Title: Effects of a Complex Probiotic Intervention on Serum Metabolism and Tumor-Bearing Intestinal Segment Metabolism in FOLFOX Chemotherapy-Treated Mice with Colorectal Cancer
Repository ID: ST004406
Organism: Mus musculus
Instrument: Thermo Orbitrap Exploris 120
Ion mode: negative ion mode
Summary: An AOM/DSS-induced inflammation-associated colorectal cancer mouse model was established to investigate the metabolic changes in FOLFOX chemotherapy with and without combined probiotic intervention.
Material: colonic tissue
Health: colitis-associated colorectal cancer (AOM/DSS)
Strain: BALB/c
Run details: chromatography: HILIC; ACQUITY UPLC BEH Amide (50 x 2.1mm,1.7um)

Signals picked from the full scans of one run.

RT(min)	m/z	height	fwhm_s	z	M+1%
2.72	328.106	8.8e5	3	-	-
2.72	233.021	7.9e5	4	-	-
2.72	253.030	7.7e5	7	1	13
2.72	379.084	5.6e5	3	-	-
2.72	246.020	5.1e5	3	-	-
2.72	319.076	4.9e5	3	-	-
2.72	599.498	4.8e5	5	1	36
2.72	388.034	4.6e5	5	1	13
2.72	273.065	4.3e5	9	-	-
2.72	340.069	4.1e5	3	-	-
2.72	258.054	3.8e5	6	-	-
2.72	88.004	3.3e5	19	-	-
2.72	276.065	3.3e5	11	-	-
2.72	395.061	2.9e5	3	-	-
2.72	293.029	2.9e5	4	1	20
2.72	309.006	2.7e5	4	-	-
2.72	336.061	2.6e5	7	-	-
2.72	100.040	2.5e5	3	-	-
2.72	321.050	2.3e5	5	-	-
2.72	477.063	2.1e5	3	-	-
2.72	314.064	2.0e5	5	-	-
2.72	226.012	1.5e5	7	-	-
2.73	211.001	1.6e6	4	1	5
2.73	242.051	1.4e6	5	1	8
2.73	330.122	1.3e6	3	1	12
2.73	259.012	9.7e5	4	1	8
2.73	73.029	8.4e5	4	-	-
2.73	227.066	4.6e5	10	-	-
2.73	369.119	3.9e5	5	-	-
2.73	239.076	3.8e5	17	-	-
2.73	343.099	3.2e5	4	-	-
2.73	215.032	2.8e5	4	-	-
2.73	135.970	2.2e5	21	-	-
2.73	275.053	2.0e5	5	-	-
2.73	276.144	1.7e5	3	-	-
2.74	173.093	1.6e6	3	-	-
2.74	309.111	1.5e6	3	1	12
2.74	308.055	5.2e5	7	1	14
2.74	371.135	4.5e5	5	-	-
2.74	155.001	4.3e5	36	-	-
2.74	372.057	4.2e5	4	-	-
2.74	142.020	2.7e5	32	-	-
2.74	179.107	2.5e5	3	-	-
2.74	321.141	1.9e5	3	-	-
2.74	255.046	1.5e5	7	-	-
2.75	341.082	2.0e6	7	1	12
2.75	187.108	1.6e6	3	-	-
2.75	283.028	5.0e5	8	-	-
2.75	359.013	3.9e5	3	-	-
2.75	267.098	3.1e5	3	-	-
2.75	235.973	2.4e5	16	-	-
2.75	365.131	2.2e5	3	-	-
2.75	234.975	2.1e5	15	-	-
2.75	174.992	2.1e5	8	-	-
2.75	343.036	2.0e5	7	-	-
2.75	209.045	1.8e5	12	-	-
2.75	222.951	1.7e5	7	-	-
2.75	374.991	1.5e5	3	-	-
2.76	302.072	2.2e6	5	1	9
2.76	203.103	1.3e6	3	1	9
2.76	208.984	1.1e6	3	-	-
2.76	167.020	2.8e5	7	-	-
2.76	116.928	1.7e5	7	-	-
2.77	286.977	2.1e6	2	-	-
2.77	206.010	5.9e5	3	-	-
2.77	272.999	4.5e5	2	-	-
2.77	410.155	3.0e5	3	-	-
2.77	288.974	3.0e5	2	-	-
2.77	371.050	2.4e5	6	-	-
2.77	213.124	2.3e5	3	-	-
2.77	221.984	1.9e5	2	-	-
2.77	268.015	1.9e5	3	-	-
2.77	351.097	1.9e5	3	-	-
2.77	267.019	1.8e5	2	-	-
2.77	343.161	1.7e5	3	-	-
2.77	134.894	1.5e5	13	-	-
2.78	79.957	7.5e5	2	-	-
2.78	306.085	7.3e5	3	-	-
2.78	433.069	5.4e5	7	-	-
2.78	387.106	5.1e5	6	-	-
2.78	403.101	4.1e5	3	-	-
2.78	398.079	2.7e5	9	-	-
2.78	367.091	2.3e5	4	-	-
2.79	338.011	9.4e5	3	1	10
2.79	326.995	3.7e5	6	-	-
2.79	298.023	2.1e5	8	-	-
2.79	199.072	1.8e5	3	-	-
2.81	874.593	2.1e6	3	1	79
2.81	1062.114	1.8e6	3	2	152
2.81	937.100	1.7e6	3	2	176
2.81	1124.621	1.7e6	3	2	166
2.81	999.607	1.6e6	3	1	85
2.81	79.957	1.6e6	3	-	-
2.81	1186.627	1.3e6	3	2	72
2.81	125.006	1.3e6	3	-	-
2.81	374.035	1.0e6	3	1	8
2.81	125.004	6.2e5	3	-	-
2.81	316.033	5.0e5	10	-	-
2.81	244.129	4.6e5	5	-	-
2.81	83.231	4.2e5	4	-	-
